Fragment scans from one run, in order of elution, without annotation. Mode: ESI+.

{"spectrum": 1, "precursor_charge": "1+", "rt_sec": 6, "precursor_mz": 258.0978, "mass": [240.221,241.283,216.932,201.203,230.123,214.156,198.076,221.217,199.034,212.116,162.143,199.830,215.058,222.145,223.101,181.190,218.052,210.197,104.096,109.101,235.037,107.145], "height": [100.00,75.81,43.47,23.15,15.14,13.90,13.30,11.99,10.91,9.28,9.26,9.10,8.19,7.05,6.97,6.66,6.02,5.69,5.38,4.47,4.26,4.15]}

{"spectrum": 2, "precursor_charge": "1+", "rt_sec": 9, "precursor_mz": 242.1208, "mass": [224.029,182.138,225.143,207.091,81.088,163.173,183.914,221.009,200.048,213.164,152.973,198.012,194.969,167.043,197.136,201.877], "height": [100.00,50.49,34.28,14.17,11.85,8.33,8.23,7.94,7.30,7.01,6.40,5.87,5.75,5.33,4.76,4.04]}

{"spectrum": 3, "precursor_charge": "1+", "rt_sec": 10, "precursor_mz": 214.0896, "mass": [197.187,157.989,88.119,173.096,196.107,194.961,168.117,128.125,124.047,178.206,104.034,155.113,191.208,154.173,71.098,131.148,178.945,161.178,130.020,96.109,169.156], "height": [100.00,70.40,61.67,59.42,57.47,52.51,46.84,35.97,33.07,31.09,28.12,26.23,22.69,22.41,20.87,19.00,14.52,13.06,7.41,6.73,4.71]}

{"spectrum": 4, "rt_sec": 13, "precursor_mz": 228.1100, "mass": [211.193,193.080,210.152,175.204,155.153,187.106,164.948,182.149,168.168,119.108,156.053], "height": [100.00,77.10,59.33,27.86,15.65,12.33,10.45,10.04,8.69,4.73,4.25]}

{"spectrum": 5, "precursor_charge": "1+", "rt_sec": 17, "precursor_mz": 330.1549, "mass": [186.073,313.197,312.152,270.255,207.216,294.085,245.053,211.022,258.157,289.087,271.026,272.921,272.302,300.229,274.282,256.191,293.165,254.157,169.137,240.174,171.091,305.223], "height": [100.00,50.87,42.65,33.99,30.05,29.11,28.23,27.01,21.74,18.44,16.44,16.21,15.07,10.35,9.87,9.74,8.42,7.47,7.20,6.97,6.78,5.61]}

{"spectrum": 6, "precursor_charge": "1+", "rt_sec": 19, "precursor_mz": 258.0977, "mass": [241.241,240.223,235.014,216.976,213.253,198.020,201.016,181.111,215.123,185.230,199.035,229.960,128.136,228.214,182.949,242.021,239.137,221.930,186.112,216.134,184.066,174.091], "height": [100.00,37.99,37.28,22.26,21.84,19.90,15.08,14.82,13.65,12.86,12.86,12.78,12.05,10.78,9.97,9.57,8.95,8.77,8.53,7.23,5.47,4.99]}

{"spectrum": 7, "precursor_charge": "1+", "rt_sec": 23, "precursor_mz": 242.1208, "mass": [224.226,182.051,156.880,225.216,196.067,183.187,204.026,198.179,80.990,200.073,201.022,179.203,185.101], "height": [100.00,69.87,55.96,55.08,23.01,17.32,17.25,17.22,16.64,15.14,13.83,10.03,4.82]}

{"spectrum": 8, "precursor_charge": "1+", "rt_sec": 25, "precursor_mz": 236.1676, "mass": [104.038,218.179,171.044,159.088], "height": [100.00,23.77,12.28,9.59]}

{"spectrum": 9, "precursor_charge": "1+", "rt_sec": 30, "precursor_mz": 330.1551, "mass": [186.083,313.184,312.068,244.983,145.082,207.113,272.986,258.164,286.055,135.174,238.224,211.029,186.988,293.062,295.238,268.245,214.191,253.097,254.058,248.012,239.122,251.311], "height": [100.00,68.30,64.42,60.79,47.06,32.67,28.35,18.03,17.37,14.43,13.97,12.84,9.94,8.70,8.30,7.92,7.89,7.85,7.50,6.89,6.78,6.64]}

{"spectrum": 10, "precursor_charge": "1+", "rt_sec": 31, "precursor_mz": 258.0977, "mass": [240.187,241.221,186.152,172.936,198.982,234.943,216.965,183.173,184.090,214.049,172.166,222.046,116.135,219.922,196.141,175.034,245.051,202.169,200.018,194.972,143.114], "height": [100.00,67.96,51.88,19.26,17.32,15.35,14.36,11.07,10.85,9.79,9.53,8.98,8.28,7.96,7.26,6.45,5.63,5.49,5.44,4.59,4.55]}

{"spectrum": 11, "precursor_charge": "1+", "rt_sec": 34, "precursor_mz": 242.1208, "mass": [224.129,201.086,81.097,198.044,225.272,182.232,169.219,199.951,214.112,220.902,160.181,119.055,152.182,202.240,184.924,157.042,97.076,109.093,131.022,117.066], "height": [100.00,57.23,41.28,38.67,37.99,20.53,12.12,9.74,9.66,9.02,8.56,7.93,7.63,7.06,6.74,5.67,4.52,4.44,4.38,4.26]}

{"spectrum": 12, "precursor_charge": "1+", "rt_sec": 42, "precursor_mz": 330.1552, "mass": [186.115,312.326,313.113,269.905,271.014,145.139,258.286,272.092,207.248,273.067,293.940,211.143,244.993,238.229,213.172,268.320,302.233,215.022,295.109,259.048,113.098,247.769], "height": [100.00,67.91,65.84,64.55,41.85,36.38,34.62,33.93,33.46,30.08,28.04,22.03,19.22,19.21,15.16,13.65,13.52,12.74,9.62,9.43,7.99,7.11]}

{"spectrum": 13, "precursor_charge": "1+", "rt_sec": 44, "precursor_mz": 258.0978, "mass": [241.177,240.124,216.937,198.158,186.042,199.189,231.788,215.915,200.018,183.152,222.153,183.985,172.153,156.160,222.942,226.111,116.121,111.107,219.967,146.172,215.006,176.100], "height": [100.00,63.19,42.60,40.02,38.14,24.60,23.41,19.68,18.32,14.07,13.70,13.39,12.53,10.64,10.53,9.27,8.88,8.21,7.79,6.07,5.79,5.54]}

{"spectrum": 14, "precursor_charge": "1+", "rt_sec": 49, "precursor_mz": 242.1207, "mass": [224.183,225.106,182.001,182.991,196.202,81.033,157.026,200.115,206.239,207.835,156.102,170.189,189.222], "height": [100.00,86.43,76.22,28.27,23.60,23.27,22.46,22.02,16.05,13.54,6.60,6.52,5.62]}

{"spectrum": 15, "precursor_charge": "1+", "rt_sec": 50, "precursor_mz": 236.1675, "mass": [104.055,218.154,171.156,159.161], "height": [100.00,22.85,15.50,9.59]}

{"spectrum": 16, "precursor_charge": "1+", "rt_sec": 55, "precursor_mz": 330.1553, "mass": [312.022,313.080,186.043,270.115,272.310,207.149,238.155,244.883,145.124,258.029,292.325,270.903,295.081,210.994,273.085,248.094,184.208,284.239,252.071,286.096,301.991,187.032], "height": [100.00,53.05,47.27,37.11,34.99,33.66,28.22,26.18,21.57,17.37,15.50,14.98,14.64,14.30,10.83,10.62,10.60,9.99,9.84,9.45,9.37,8.99]}

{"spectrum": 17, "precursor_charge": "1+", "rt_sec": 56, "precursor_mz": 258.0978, "mass": [240.091,241.123,216.914,198.124,172.930,156.033,230.149,216.176,185.927,229.146,195.205,198.971,196.794,153.168,83.112,213.170,179.941,175.992,222.036], "height": [100.00,59.17,19.32,17.12,17.05,11.37,9.90,9.69,8.90,6.98,6.72,6.62,6.26,6.14,5.99,5.91,5.76,4.62,4.17]}

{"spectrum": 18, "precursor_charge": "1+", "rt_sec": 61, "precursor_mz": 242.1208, "mass": [224.250,182.145,206.941,225.138,196.154,201.129,81.098,199.164,199.914,135.091,100.097,137.168,156.954,101.136,150.175,213.959,111.120,170.018,104.092,145.901], "height": [100.00,79.83,64.94,57.57,47.17,28.17,26.15,25.54,19.79,10.47,9.99,9.63,8.89,8.82,8.47,8.22,7.85,5.63,5.53,4.69]}

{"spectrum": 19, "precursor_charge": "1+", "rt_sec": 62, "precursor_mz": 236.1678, "mass": [104.037,218.210,159.193], "height": [100.00,20.40,10.92]}

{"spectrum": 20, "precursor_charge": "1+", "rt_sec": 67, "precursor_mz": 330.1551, "mass": [186.127,270.145,245.034,207.121,272.100,293.888,270.977,258.152,295.111,145.176,238.229,109.148,289.047,252.003,284.303,237.287,285.322,187.182,211.035,79.058,254.029,249.080], "height": [100.00,61.56,48.53,45.32,42.79,28.84,22.88,22.36,21.77,21.53,17.84,17.63,16.35,16.32,16.07,14.34,13.39,12.52,11.38,11.12,10.95,10.46]}

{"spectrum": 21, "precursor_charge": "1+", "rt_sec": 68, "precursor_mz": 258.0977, "mass": [241.112,240.210,223.239,198.213,217.077,198.920,199.981,215.800,213.230,184.112,174.029,254.981,140.091,90.099,246.144,220.024,230.848,176.010], "height": [100.00,64.04,21.93,20.53,15.55,13.47,12.64,11.54,11.27,9.14,8.43,7.75,5.89,4.76,4.75,4.61,4.42,4.25]}

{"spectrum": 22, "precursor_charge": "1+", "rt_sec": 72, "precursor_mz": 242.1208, "mass": [182.102,225.150,224.174,199.984,196.215,197.939,174.050,156.937,183.108,170.013,165.201,200.979,219.011,142.106,156.059,143.074,141.045,154.077,204.095,146.010], "height": [100.00,93.95,89.70,76.42,38.43,36.16,30.05,21.15,20.18,19.23,16.86,14.66,14.49,14.22,11.77,11.60,9.72,7.22,6.94,5.96]}

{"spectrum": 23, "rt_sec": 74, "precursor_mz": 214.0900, "mass": [196.183,197.015,158.067,172.956,81.067,211.169,181.995,153.973,114.124,171.920], "height": [100.00,49.29,29.39,17.85,17.43,10.47,10.16,10.11,8.41,5.95]}

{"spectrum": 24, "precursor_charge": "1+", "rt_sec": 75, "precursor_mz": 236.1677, "mass": [104.069,171.122,218.168,159.137], "height": [100.00,19.42,15.67,9.27]}

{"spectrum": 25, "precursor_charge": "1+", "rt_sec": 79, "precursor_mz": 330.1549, "mass": [186.063,244.964,312.169,313.153,294.000,270.027,207.146,270.821,272.137,254.180,255.184,256.126,145.125,311.125,295.211,248.153,227.135,175.111,98.005,284.013,298.082,156.943], "height": [100.00,64.84,53.79,35.04,34.85,30.98,26.80,25.62,21.93,18.01,16.67,15.14,14.19,10.07,9.33,8.52,6.75,6.20,5.99,5.71,5.56,5.25]}

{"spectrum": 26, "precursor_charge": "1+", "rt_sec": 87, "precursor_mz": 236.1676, "mass": [104.077,218.211,171.120,159.125], "height": [100.00,16.35,11.88,5.60]}

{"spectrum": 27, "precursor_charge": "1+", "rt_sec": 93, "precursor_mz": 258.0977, "mass": [241.184,185.981,217.046,200.867,198.024,240.027,232.925,175.113,222.271,173.017,168.152,123.080,184.133,216.091,95.125,139.079,200.114,195.228,170.198,82.991], "height": [100.00,52.02,36.47,32.20,28.84,24.09,22.43,19.01,18.16,10.08,8.16,7.98,6.62,6.38,6.21,5.52,4.72,4.36,4.15,4.02]}

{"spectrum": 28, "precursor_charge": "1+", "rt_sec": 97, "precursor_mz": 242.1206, "mass": [225.219,224.206,182.082,81.030,200.977,183.081,198.083,156.996,121.156,178.063,200.246,189.000,215.928,196.080,212.882,164.122,112.953,183.981,141.067], "height": [100.00,79.49,61.13,41.80,38.40,21.85,17.10,16.38,13.81,12.55,11.91,10.03,8.89,8.42,7.96,7.71,7.48,5.82,4.53]}

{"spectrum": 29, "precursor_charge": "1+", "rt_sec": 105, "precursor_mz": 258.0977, "mass": [240.146,217.164,241.111,109.096,200.025,158.189,186.055,125.125,230.059,80.924,201.013,100.111,198.054,173.035,159.094,170.180,123.125,171.136,129.080,126.019], "height": [100.00,64.16,62.87,47.60,44.69,30.74,26.28,23.65,23.13,12.43,11.31,9.11,9.04,7.56,6.99,6.89,5.91,5.82,5.42,5.20]}

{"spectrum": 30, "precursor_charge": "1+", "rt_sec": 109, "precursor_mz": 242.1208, "mass": [224.195,182.168,81.046,200.136,201.175,198.191,157.008,196.181,186.187,212.093,83.069,163.087,88.059,225.267,214.172,228.239,165.125,197.173,141.178,156.086,207.018,168.207], "height": [100.00,64.89,53.66,47.97,32.57,27.32,22.58,22.47,19.37,19.23,16.31,16.08,15.77,15.03,11.48,9.89,9.36,9.14,8.97,7.99,7.50,6.86]}

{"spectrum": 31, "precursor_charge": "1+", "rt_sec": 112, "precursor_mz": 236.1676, "mass": [104.041,218.211,171.146,159.132], "height": [100.00,20.51,13.09,6.74]}

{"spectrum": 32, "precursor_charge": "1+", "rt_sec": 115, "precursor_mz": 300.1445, "mass": [282.067,283.170,225.173,214.887,241.095,237.885,258.935,200.154,111.131,255.754,232.205,198.943,242.296], "height": [100.00,77.66,18.07,18.04,15.83,10.35,8.20,8.08,5.48,5.01,4.94,4.84,4.54]}

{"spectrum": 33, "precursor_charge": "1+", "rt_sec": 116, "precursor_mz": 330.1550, "mass": [186.091,312.694,270.334,313.352,207.120,272.043,145.155,258.082,73.081,293.991,256.129,294.961,211.088,268.332,273.131,238.276,252.255,303.156,288.200,241.084,250.936,123.997], "height": [100.00,69.07,45.94,42.29,37.55,36.75,35.19,31.60,23.20,21.76,20.87,14.94,13.64,10.97,10.32,10.24,9.79,9.76,9.71,9.17,9.17,9.15]}

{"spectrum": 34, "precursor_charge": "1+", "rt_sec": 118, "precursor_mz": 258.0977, "mass": [241.110,240.002,198.131,216.871,212.259,223.002,171.150,176.140,222.103,112.002,161.180,145.161,143.130,190.086,199.915], "height": [100.00,88.40,30.49,26.57,17.10,14.27,13.36,9.99,9.45,8.74,7.36,7.17,6.47,6.30,5.87]}

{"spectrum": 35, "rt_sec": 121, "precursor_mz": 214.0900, "mass": [197.216,170.189,196.147,179.179,173.088,158.001,169.168,88.121,168.121,141.185,114.067,142.105,184.055], "height": [100.00,82.13,56.64,31.03,30.86,23.32,19.12,16.80,12.77,11.29,9.21,6.68,6.34]}

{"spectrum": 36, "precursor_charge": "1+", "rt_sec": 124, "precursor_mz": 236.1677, "mass": [104.057,218.224,171.067,159.118], "height": [100.00,12.24,10.82,9.11]}

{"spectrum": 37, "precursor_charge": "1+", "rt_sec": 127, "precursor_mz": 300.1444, "mass": [282.212,283.154,226.179,241.949,265.129,180.932,258.937,264.270,214.957,231.934,180.212,199.212,256.034,258.162,82.112], "height": [100.00,78.18,22.51,12.27,9.30,8.98,8.95,8.86,7.96,6.94,6.81,6.75,5.77,5.02,4.48]}

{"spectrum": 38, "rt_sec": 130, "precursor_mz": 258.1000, "mass": [240.110,241.072,198.124,223.042,224.142,183.154,222.042,220.918,213.170,111.068,135.166,199.188,99.064,230.029,226.062,181.120,212.192,201.190,182.147,216.883,146.021,215.975], "height": [100.00,85.19,81.29,70.69,36.91,28.05,23.24,21.25,20.79,17.13,15.20,13.45,13.31,13.09,12.16,11.63,9.75,8.37,8.30,8.26,6.79,6.76]}

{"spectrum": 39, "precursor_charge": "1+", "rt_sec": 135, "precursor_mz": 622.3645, "mass": [605.277,613.529,587.283], "height": [100.00,19.90,10.30]}

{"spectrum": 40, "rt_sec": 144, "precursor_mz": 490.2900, "mass": [481.045,473.178,481.811,455.211], "height": [100.00,79.83,19.37,18.98]}

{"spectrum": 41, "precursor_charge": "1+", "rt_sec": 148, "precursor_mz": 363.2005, "mass": [215.077,193.096,199.103,332.126,104.994,129.844,212.030,238.158,124.847,115.917,197.162,200.931,98.893], "height": [100.00,16.37,15.80,9.76,9.02,5.26,5.14,4.95,4.89,4.75,4.61,4.17,4.03]}

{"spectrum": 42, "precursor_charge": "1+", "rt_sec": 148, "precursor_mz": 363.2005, "mass": [193.077,215.034,281.103,345.292,303.132,215.847], "height": [100.00,70.12,23.57,6.92,5.91,5.16]}

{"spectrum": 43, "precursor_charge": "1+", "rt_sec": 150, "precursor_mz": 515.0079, "mass": [186.996,268.999,104.992], "height": [100.00,47.88,32.57]}

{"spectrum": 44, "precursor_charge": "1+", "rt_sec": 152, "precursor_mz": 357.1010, "mass": [193.095,215.078], "height": [100.00,10.69]}

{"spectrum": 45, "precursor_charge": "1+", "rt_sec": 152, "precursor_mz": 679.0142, "mass": [268.999,186.995,104.992], "height": [100.00,47.68,11.40]}

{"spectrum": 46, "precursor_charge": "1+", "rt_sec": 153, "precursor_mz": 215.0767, "mass": [169.115,150.184,187.074,133.107,196.168,142.109,198.229,96.104,154.020,151.121,117.007,80.086,137.087,155.122], "height": [100.00,53.65,43.48,33.25,25.72,24.28,23.28,16.05,13.79,11.67,10.07,8.75,7.74,7.53]}

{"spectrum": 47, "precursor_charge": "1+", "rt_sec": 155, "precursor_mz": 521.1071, "mass": [350.905,504.273,503.214,460.982,439.082], "height": [100.00,85.55,56.01,40.23,9.41]}

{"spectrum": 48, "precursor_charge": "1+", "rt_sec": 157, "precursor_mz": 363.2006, "mass": [215.077,199.103,193.095,332.129], "height": [100.00,16.24,10.45,6.12]}

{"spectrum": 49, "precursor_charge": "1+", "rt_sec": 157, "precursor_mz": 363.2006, "mass": [193.081,215.060,281.065,345.199,303.156,297.226,327.260], "height": [100.00,73.19,25.93,6.40,6.34,5.99,5.33]}

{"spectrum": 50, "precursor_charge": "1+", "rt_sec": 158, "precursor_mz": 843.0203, "mass": [678.872,760.885,514.942,596.949], "height": [100.00,38.35,19.04,6.27]}

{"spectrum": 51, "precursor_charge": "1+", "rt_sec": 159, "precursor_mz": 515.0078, "mass": [186.996,268.999,104.992], "height": [100.00,48.56,32.18]}

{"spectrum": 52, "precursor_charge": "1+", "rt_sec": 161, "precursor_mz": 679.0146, "mass": [268.999,186.996,104.992], "height": [100.00,47.68,10.80]}

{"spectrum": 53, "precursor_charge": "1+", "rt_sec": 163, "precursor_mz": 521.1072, "mass": [186.995,268.998,104.992,215.077,351.252,299.037,133.086,357.143,514.973,432.981,397.745,230.012,319.970,411.798,344.349,507.766,426.927,236.041,213.020,341.047,129.029,95.971], "height": [100.00,36.62,33.86,21.59,21.20,18.49,9.50,8.11,7.29,6.06,5.96,5.83,5.75,5.73,5.70,5.62,5.44,5.35,5.20,5.08,5.05,4.65]}

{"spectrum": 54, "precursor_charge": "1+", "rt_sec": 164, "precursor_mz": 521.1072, "mass": [350.937,461.021,504.316,439.034,503.314,269.057], "height": [100.00,36.43,11.93,11.26,4.21,4.20]}

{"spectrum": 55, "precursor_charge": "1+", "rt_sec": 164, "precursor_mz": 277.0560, "mass": [88.029,259.123,195.172,128.937,125.075,217.235,219.076,245.114,234.043,231.116,203.093,218.113,260.205,224.020,149.929,141.036,230.108,213.031,149.041,165.153,201.008,248.976], "height": [100.00,76.18,49.18,36.69,22.22,19.11,17.54,14.92,14.27,13.03,10.80,10.15,9.68,9.53,8.84,6.62,6.24,6.04,5.99,5.85,5.41,5.35]}

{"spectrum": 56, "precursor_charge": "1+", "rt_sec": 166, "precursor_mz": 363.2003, "mass": [215.077,332.127,193.094,199.103,345.205,163.112,285.187,267.177,102.961], "height": [100.00,26.05,14.75,13.05,11.16,10.71,6.77,5.23,4.10]}

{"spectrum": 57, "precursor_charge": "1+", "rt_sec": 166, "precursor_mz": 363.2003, "mass": [193.076,215.109,345.140,281.131,327.219,163.121,297.123,281.969,303.212,291.174,309.205,346.182,285.167,267.240], "height": [100.00,64.01,20.84,20.59,15.22,9.31,7.74,5.42,5.33,4.78,4.76,4.60,4.29,4.24]}

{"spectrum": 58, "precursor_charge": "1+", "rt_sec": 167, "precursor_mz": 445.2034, "mass": [371.159,253.078,363.027,195.063,313.171,275.156,181.029,385.172,427.187,311.119,436.677,255.157,297.114,429.056,137.015,197.146,413.270,428.236,327.226,237.160,239.076,409.147], "height": [100.00,79.74,68.70,66.16,62.35,56.93,50.15,46.63,41.38,34.79,21.29,21.04,19.54,17.58,16.59,15.77,13.34,12.79,12.71,12.27,12.17,11.82]}

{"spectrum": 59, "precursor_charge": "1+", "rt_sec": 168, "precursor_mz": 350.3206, "mass": [192.096,210.129,163.117,191.090,193.102,164.123,304.315,303.309,162.111,133.084,134.090], "height": [100.00,74.95,51.17,41.26,34.52,29.35,23.17,14.94,10.28,6.35,4.53]}

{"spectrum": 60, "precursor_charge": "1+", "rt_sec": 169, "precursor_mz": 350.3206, "mass": [210.114,332.281,331.289,304.282,303.281,163.111,211.087,192.109], "height": [100.00,34.03,27.91,15.61,12.51,9.69,6.32,5.91]}

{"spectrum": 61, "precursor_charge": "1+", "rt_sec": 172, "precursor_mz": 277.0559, "mass": [259.131,125.108,88.068,231.246,219.188,245.165,260.072,234.059,241.141,203.122,126.021,217.151,235.209,189.193,204.115,191.092,220.978,175.184,159.128,172.156,229.160,249.174], "height": [100.00,29.86,27.95,22.72,22.69,19.37,17.19,15.80,15.33,15.15,10.46,9.32,9.16,8.06,7.77,7.62,7.34,7.11,5.97,5.54,5.00,4.99]}

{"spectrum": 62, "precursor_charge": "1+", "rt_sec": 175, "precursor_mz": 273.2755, "mass": [133.028,255.202,227.251,114.039], "height": [100.00,29.66,12.83,5.61]}

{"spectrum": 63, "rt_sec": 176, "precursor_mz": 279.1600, "mass": [205.016,148.971,261.132], "height": [100.00,22.33,13.95]}

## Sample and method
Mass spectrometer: LTQ Velos ETD
Run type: pooled QC
Method: lipidomics LC-MS/MS positive mode
Project: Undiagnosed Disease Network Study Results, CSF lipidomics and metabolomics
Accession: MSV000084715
